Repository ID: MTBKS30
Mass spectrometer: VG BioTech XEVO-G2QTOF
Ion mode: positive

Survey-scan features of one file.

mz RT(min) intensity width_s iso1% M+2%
153.016 3.94 6.3e1 4 - -
201.054 3.96 5.4e1 5 - -
287.059 4.11 6.9e2 3 - -
153.019 4.19 1.9e2 4 - -
287.054 4.20 1.9e3 4 13 -
590.274 4.61 2.3e2 3 - -
169.088 5.00 5.7e1 14 - -
422.197 5.22 1.6e2 5 - -
301.180 5.25 3.4e2 3 - -
122.027 5.25 2.9e2 2 - -
422.187 5.26 1.5e2 5 - -
583.226 5.58 3.2e2 5 - -
486.272 5.58 1.1e2 4 28 -
125.093 5.58 8.1e1 4 - -
170.085 5.58 6.6e1 4 - -
485.255 5.59 2.0e2 4 - -
503.259 5.59 1.3e2 3 - -
467.239 5.59 1.1e2 5 - -
169.085 5.60 5.7e2 5 - -
583.217 5.60 3.7e2 5 - -
123.081 5.60 1.2e2 2 - -
123.079 5.84 3.1e2 10 - -
125.095 5.89 1.1e2 9 - -
169.086 5.97 3.2e2 3 - -
169.083 6.04 6.2e1 10 - -
169.083 6.26 1.1e2 2 - -
169.090 6.27 1.1e2 4 - -
265.158 6.89 3.6e2 4 - -
469.260 6.91 7.3e2 4 - -
283.170 6.92 3.2e2 3 - -
123.082 6.92 1.3e2 4 - -
171.082 6.92 9.9e1 3 - -
433.236 6.96 7.4e1 20 - -
520.353 9.14 1.1e2 3 - -
184.077 9.15 2.1e2 10 - -
521.344 9.30 3.6e1 12 - -
124.112 10.17 5.9e1 35 - -
99.968 10.73 2.6e1 31 - -
142.122 11.27 3.3e2 10 - -
142.111 11.59 4.1e1 10 - -
142.125 11.77 1.4e2 8 - -
108.907 12.16 6.3e1 5 - -
147.930 12.23 2.7e2 7 - -
142.124 12.27 2.5e2 4 - -
142.121 12.72 3.3e2 9 - -
141.958 12.99 5.9e1 7 - -
141.956 13.33 7.3e1 4 - -
141.957 13.59 1.0e2 10 - -
97.971 13.61 1.1e2 8 - -
141.960 13.67 1.4e2 4 - -
97.967 13.79 2.2e2 2 - -
100.933 13.83 2.0e1 2 - -
100.931 13.92 7.2e1 3 - -
97.968 14.04 2.0e2 4 - -
141.956 14.04 1.1e2 6 - -
141.958 14.13 7.6e1 3 - -
97.965 14.23 4.1e1 2 - -
97.968 14.25 1.4e2 2 - -
97.969 14.31 1.5e2 3 - -
141.956 14.40 6.7e1 3 - -
141.957 14.53 7.9e1 2 - -
141.961 14.57 4.3e1 5 - -
141.957 14.60 5.8e1 1 - -
97.964 14.61 4.1e1 4 - -
97.971 14.62 1.3e2 3 - -
97.968 14.68 1.6e2 1 - -
97.967 14.73 9.4e1 3 - -
141.960 14.76 8.3e1 6 - -
97.971 14.77 3.6e1 4 - -
141.962 14.89 4.2e1 5 - -
97.970 14.93 8.7e1 4 - -
